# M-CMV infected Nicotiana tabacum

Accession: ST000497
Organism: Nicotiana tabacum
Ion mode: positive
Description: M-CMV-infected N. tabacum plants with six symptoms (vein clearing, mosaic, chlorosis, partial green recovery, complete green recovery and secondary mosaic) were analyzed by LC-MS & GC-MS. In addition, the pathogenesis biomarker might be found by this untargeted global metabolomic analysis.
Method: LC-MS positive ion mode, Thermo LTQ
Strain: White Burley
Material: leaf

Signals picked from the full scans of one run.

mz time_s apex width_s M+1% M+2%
611.3 344 1.0e4 9 - -
686.2 344 5.3e4 4 70 -
95.3 344 3.3e4 4 - -
884.6 344 1.2e4 4 - -
791.0 344 1.1e4 10 - -
690.7 344 1.0e4 9 - -
975.7 345 2.5e4 7 79 -
827.8 345 2.4e4 4 56 -
448.2 345 2.3e4 4 - -
982.0 345 2.1e4 7 - -
823.6 345 1.8e4 10 - -
913.7 345 1.6e4 5 53 -
668.9 345 1.6e4 7 - -
950.8 345 1.4e4 7 - -
864.0 345 1.2e4 4 - -
297.2 345 1.2e4 11 - -
817.5 345 1.1e4 4 - -
963.1 345 1.0e4 3 - -
979.9 345 4.0e4 6 - -
907.1 345 2.6e4 3 - -
837.2 345 1.8e4 5 - -
765.9 345 1.8e4 3 73 -
881.9 346 3.6e4 29 82 -
635.7 346 3.1e4 4 66 -
634.4 346 2.5e4 2 - -
945.7 346 2.5e4 1 - -
676.9 346 1.7e4 4 - -
633.4 346 1.6e4 3 - -
997.8 346 1.5e4 6 - -
489.3 346 1.4e4 3 - -
863.2 346 1.3e4 3 - -
748.7 346 1.3e4 4 - -
667.4 346 1.3e4 3 - -
395.4 346 1.2e4 7 - -
846.9 346 1.1e4 3 - -
630.5 346 5.7e4 3 59 18
680.6 346 3.3e4 2 - -
638.7 346 1.6e4 3 - -
798.9 346 1.4e4 2 - -
947.6 347 4.2e4 3 76 -
313.4 347 2.1e4 2 - -
876.0 347 1.9e4 5 - -
624.6 347 1.3e4 3 - -
818.7 347 1.3e4 3 - -
524.3 347 1.1e4 4 - -
898.8 347 1.1e4 13 90 -
771.8 347 5.6e4 3 - -
882.3 347 2.3e4 4 - -
845.5 347 2.1e4 6 - -
998.3 347 1.7e4 3 - -
921.1 347 1.5e4 2 - -
945.1 347 1.5e4 4 - -
760.0 347 1.3e4 3 - -
400.3 347 1.2e4 4 40 -
962.6 347 1.1e4 7 - -
222.2 347 1.0e4 14 - -
232.0 347 1.0e4 8 - -
601.6 347 2.6e4 2 32 -
783.8 347 2.5e4 5 - -
974.0 347 2.5e4 3 - -
179.2 347 1.2e4 8 - -
603.7 347 1.0e4 3 - -
980.9 348 2.6e4 6 - -
954.3 348 1.7e4 4 52 -
828.7 348 1.1e4 4 - -
774.5 348 2.8e4 8 38 -
584.7 348 1.2e4 3 - -
308.2 348 1.2e4 3 - -
866.3 348 1.2e4 8 - -
780.8 349 3.0e4 5 49 -
379.4 349 3.0e4 4 39 -
374.3 349 2.9e4 5 41 -
516.3 349 1.3e4 4 - -
898.1 349 1.1e4 12 - -
930.6 349 1.5e4 8 - -
755.7 349 1.2e4 5 - -
548.4 350 1.8e4 3 - -
756.7 350 4.7e4 4 60 -
866.9 350 2.6e4 8 - -
844.5 350 2.1e4 10 - -
864.7 350 1.6e4 7 - -
846.6 350 1.4e4 8 78 -
294.5 351 1.7e4 4 - -
920.0 351 1.1e4 14 - -
936.5 351 6.2e4 5 67 20
408.3 351 2.9e4 2 - -
935.7 351 2.5e4 4 - -
853.7 351 2.2e4 5 - -
228.2 351 1.8e4 2 - -
320.2 351 1.4e4 3 - -
365.5 351 1.1e4 6 36 -
993.1 351 1.1e4 5 - -
360.2 352 5.6e4 4 21 -
923.7 352 2.5e4 9 - -
862.8 352 2.5e4 10 - -
965.2 352 1.7e4 5 - -
936.0 352 4.9e4 6 - -
782.8 352 3.6e4 4 70 -
819.8 352 1.3e4 16 - -
983.7 352 1.2e4 4 - -
775.8 352 5.4e4 4 71 -
881.3 352 4.1e4 11 - -
901.8 352 3.9e4 12 - -
772.7 352 3.2e4 5 53 -
924.8 352 2.4e4 5 - -
906.6 352 2.4e4 4 - -
770.5 352 2.2e4 1 74 -
636.7 352 1.9e4 5 - -
202.1 352 1.9e4 24 - -
766.6 352 1.7e4 9 - -
782.0 352 1.6e4 5 - -
286.5 352 1.6e4 5 - -
440.3 352 1.4e4 3 43 -
418.3 352 1.4e4 2 - -
795.8 352 1.4e4 8 - -
722.8 352 1.3e4 16 - -
926.9 352 1.1e4 9 - -
95.3 353 4.7e4 4 - -
995.9 353 1.4e4 7 - -
926.7 353 1.3e4 7 - -
826.7 353 1.1e4 5 - -
322.5 353 1.0e4 9 - -
641.9 353 3.4e4 4 56 -
367.5 353 2.7e4 2 25 -
362.3 353 2.0e4 2 - -
856.0 353 1.8e4 14 - -
644.7 353 1.4e4 10 - -
300.2 353 1.3e4 5 - -
794.7 354 1.9e4 8 - -
793.6 354 1.3e4 8 - -
105.1 354 3.4e4 10 - -
295.1 354 3.3e4 15 - -
431.1 354 2.4e4 2 - -
931.7 354 2.4e4 4 - -
861.8 354 1.6e4 5 - -
999.5 354 1.6e4 13 - -
871.0 354 1.3e4 5 - -
835.8 354 1.2e4 7 - -
857.6 354 1.2e4 5 - -
767.4 354 1.1e4 9 - -
643.8 355 2.3e4 9 - -
855.7 355 1.7e4 4 - -
930.3 355 1.5e4 3 - -
824.6 355 1.2e4 7 - -
157.1 355 1.1e4 4 - -
978.7 355 1.1e4 12 - -
839.9 355 1.1e4 6 - -
210.2 355 2.3e4 19 - -
636.4 355 1.9e4 7 - -
834.1 355 1.5e4 11 - -
599.3 356 5.7e4 2 56 28
882.3 356 2.3e4 5 - -
653.6 356 2.3e4 2 54 -
550.8 356 1.5e4 4 - -
827.3 356 1.1e4 3 - -
976.8 356 1.7e4 3 - -
637.6 356 1.6e4 10 - -
896.7 356 1.4e4 6 - -
884.8 357 2.6e4 3 - -
973.5 357 1.4e4 4 - -
673.7 357 1.2e4 13 - -
990.5 357 1.1e4 6 - -
668.2 357 3.0e4 6 48 -
179.4 357 1.5e4 6 - -
312.3 357 1.3e4 9 - -
455.5 357 1.3e4 2 - -
685.6 358 2.1e4 5 70 -
720.1 358 1.7e4 8 - -
898.8 358 1.6e4 17 - -
793.9 358 1.4e4 5 - -
684.8 358 1.2e4 6 - -
742.7 358 1.2e4 3 - -
962.3 358 1.2e4 5 - -
645.8 358 1.2e4 4 - -
788.8 358 1.0e4 5 - -
967.8 358 4.8e4 4 59 -
663.6 358 4.7e4 3 50 26
902.7 358 4.0e4 24 - -
682.5 358 2.6e4 2 - -
369.3 358 1.8e4 4 - -
834.9 358 1.8e4 4 - -
922.6 358 1.5e4 12 - -
801.5 358 1.5e4 4 - -
810.8 358 1.4e4 8 - -
704.8 358 1.4e4 4 - -
816.9 358 1.3e4 5 - -
918.7 358 1.3e4 14 - -
767.9 358 1.3e4 8 71 -
832.0 358 1.2e4 5 - -
437.4 358 1.2e4 4 - -
997.2 358 1.2e4 12 - -
346.4 358 1.2e4 6 - -
838.7 358 1.1e4 2 - -
556.6 358 1.1e4 3 - -
190.1 358 1.1e4 12 - -
306.4 358 3.8e4 3 29 -
766.1 358 2.5e4 5 55 -
794.6 358 2.5e4 3 - -
792.1 358 1.9e4 19 - -
894.8 358 1.8e4 5 - -
375.3 358 1.8e4 3 - -
963.4 358 1.6e4 9 - -
211.2 358 1.4e4 7 - -
926.6 358 1.3e4 7 - -
957.6 358 1.2e4 3 - -
191.2 358 1.2e4 16 - -
233.2 358 1.1e4 13 - -
857.9 358 1.1e4 5 - -
130.1 358 1.1e4 10 - -
907.0 359 3.0e4 4 - -
927.8 359 1.3e4 9 - -
945.8 359 1.2e4 8 - -
783.4 359 1.1e4 3 - -
997.7 359 1.1e4 5 93 -
666.7 359 1.1e4 11 - -
863.9 359 1.9e4 11 - -
818.7 359 1.6e4 5 - -
984.2 359 1.2e4 8 79 -
139.1 359 1.1e4 17 - -
934.5 360 5.9e4 4 60 -
793.2 360 1.9e4 7 - -
871.3 360 1.6e4 3 - -
921.5 360 1.2e4 3 - -
422.3 360 1.0e4 1 - -
797.6 360 3.7e4 5 - -
854.8 360 3.2e4 4 - -
310.5 360 2.3e4 3 - -
407.1 360 2.3e4 3 - -
303.4 360 2.0e4 11 - -
691.4 360 1.4e4 3 - -
647.9 360 1.3e4 2 - -
662.6 360 1.1e4 7 - -
226.3 360 1.0e4 18 - -
198.2 361 4.4e4 39 - -
613.8 361 3.7e4 5 60 -
332.2 361 1.9e4 10 - -
186.1 361 1.6e4 10 - -
216.3 361 1.4e4 4 - -
950.5 361 1.2e4 9 - -
826.7 361 1.0e4 5 - -
881.1 361 4.8e4 7 43 -
371.3 361 3.7e4 2 25 -
295.9 361 2.9e4 10 - -
217.1 361 2.6e4 8 - -
782.9 361 2.5e4 2 - -
823.8 361 2.4e4 5 - -
883.7 361 2.1e4 12 - -
578.9 361 1.9e4 4 - -
683.5 361 1.9e4 8 - -
808.2 361 1.9e4 3 - -
744.7 361 1.7e4 2 - -
118.2 361 1.6e4 17 - -
928.7 361 1.6e4 2 - -
634.4 361 1.4e4 1 - -
114.1 361 1.4e4 7 - -
150.1 361 1.3e4 17 - -
386.4 361 1.3e4 2 - -
982.7 361 1.3e4 2 - -
548.4 361 1.3e4 7 - -
642.7 361 1.2e4 5 - -
332.6 361 1.1e4 4 - -
679.3 361 1.1e4 7 - -
895.9 361 1.0e4 3 - -
933.7 361 3.1e4 12 - -
996.1 361 2.4e4 3 - -
750.9 361 2.1e4 3 - -
721.2 361 1.9e4 2 - -
891.6 361 1.5e4 8 - -
893.7 361 1.4e4 10 - -
289.2 361 1.4e4 5 - -
841.9 361 1.3e4 3 56 -
158.3 361 1.3e4 4 - -
716.5 361 1.2e4 10 - -
972.2 361 1.2e4 3 - -
833.7 361 1.1e4 5 - -
742.3 362 5.2e4 3 28 -
736.4 362 5.1e4 2 - -
705.8 362 4.3e4 9 - -
659.5 362 3.9e4 4 28 -
732.5 362 3.8e4 3 - -
443.7 362 2.5e4 5 - -
341.4 362 2.0e4 3 - -
160.3 362 1.9e4 2 - -
229.3 362 1.6e4 3 - -
892.5 362 1.4e4 9 - -
149.0 362 1.4e4 5 - -
221.1 362 1.4e4 7 - -
764.6 362 1.3e4 2 - -
974.6 362 1.2e4 4 - -
460.6 362 1.0e4 5 - -
658.6 362 5.0e4 3 - -
770.7 362 4.1e4 3 - -
706.8 362 3.3e4 5 54 -
657.9 362 2.7e4 3 - -
517.3 362 2.5e4 2 47 -
753.9 362 2.4e4 3 77 -
953.8 362 1.9e4 8 - -
357.3 362 1.7e4 4 - -
585.6 362 1.6e4 4 - -
511.3 362 1.5e4 3 - -
781.7 362 1.5e4 5 - -
714.6 362 1.5e4 7 - -
311.4 362 1.4e4 10 - -
686.0 362 1.2e4 4 - -
790.4 362 1.2e4 4 - -
690.6 362 1.1e4 6 - -
345.7 362 1.1e4 4 - -
342.6 362 1.0e4 3 - -
766.4 363 1.5e4 7 - -
166.1 363 1.4e4 7 - -
835.8 363 1.3e4 5 - -
839.9 363 1.2e4 4 - -
796.6 363 4.5e4 5 - -
820.7 363 2.1e4 5 - -
234.2 363 2.0e4 13 - -
225.2 363 1.4e4 5 - -
715.7 363 1.4e4 5 - -
890.8 363 1.3e4 5 - -
997.4 363 1.3e4 4 - -
838.6 363 1.3e4 4 - -
232.1 363 1.3e4 4 - -
220.2 363 1.3e4 14 - -
747.8 363 1.2e4 7 - -
401.6 363 1.1e4 6 - -
844.0 363 1.1e4 7 - -
644.8 363 1.0e4 3 - -
931.9 364 3.0e4 2 89 -
899.8 364 1.9e4 11 - -
918.8 364 1.6e4 3 - -
188.2 364 1.5e4 7 - -
914.1 364 1.4e4 3 - -
832.1 364 1.2e4 4 - -
300.3 364 1.2e4 6 - -
765.7 364 2.0e4 3 - -
432.1 364 1.5e4 3 - -
956.5 364 1.3e4 7 - -
921.9 364 1.2e4 3 61 -
692.5 364 1.1e4 6 - -
908.9 365 3.5e4 5 - -
667.8 365 2.8e4 3 - -
882.0 365 2.6e4 5 - -
336.5 365 2.3e4 3 - -
462.3 365 2.2e4 3 - -
822.2 365 1.9e4 4 - -
209.2 365 1.8e4 20 - -
683.8 365 1.6e4 5 - -
223.2 365 1.4e4 16 - -
337.4 365 1.4e4 3 - -
793.8 365 1.4e4 2 - -
865.8 365 1.3e4 12 - -
920.8 365 1.2e4 4 - -
848.0 365 1.2e4 10 - -
949.8 365 1.1e4 9 - -
924.8 365 1.1e4 7 - -
902.9 365 4.8e4 2 - -
593.6 365 4.3e4 2 45 -
648.3 365 4.2e4 4 37 -
634.5 365 4.2e4 3 - -
849.9 365 4.2e4 3 - -
822.8 365 3.5e4 3 - -
206.1 365 3.0e4 5 - -
668.6 365 2.9e4 2 - -
876.0 365 2.8e4 4 - -
848.8 365 2.7e4 3 - -
192.2 365 2.4e4 5 - -
929.9 365 2.3e4 3 71 -
981.3 365 2.0e4 4 - -
637.6 365 1.9e4 5 - -
179.3 365 1.6e4 3 - -
943.6 365 1.6e4 11 79 -
463.3 365 1.5e4 3 - -
615.7 365 1.5e4 3 - -
926.9 365 1.5e4 6 - -
666.1 365 1.5e4 2 - -
684.5 365 1.4e4 2 - -
896.7 365 1.3e4 4 83 -
240.1 365 1.3e4 2 - -
762.9 365 1.2e4 9 - -
697.0 365 1.1e4 2 - -
267.3 365 1.0e4 13 - -
900.8 365 3.4e4 3 - -
866.8 365 1.6e4 3 - -
924.2 365 1.6e4 4 - -
587.3 365 1.4e4 4 - -
213.1 365 1.3e4 7 - -
728.1 365 1.1e4 5 - -
831.3 365 1.1e4 6 - -
603.7 365 1.1e4 6 - -
905.6 366 4.7e4 8 - -
440.3 366 2.0e4 4 - -
537.3 366 1.8e4 3 - -
719.6 366 1.6e4 4 - -
148.2 366 1.1e4 4 - -
788.7 366 1.0e4 4 74 -
454.2 366 4.9e4 3 - -
695.3 366 2.7e4 3 50 -
556.6 366 2.4e4 3 - -
510.9 366 1.9e4 3 36 -
821.7 366 1.8e4 6 - -
869.3 366 1.5e4 10 - -
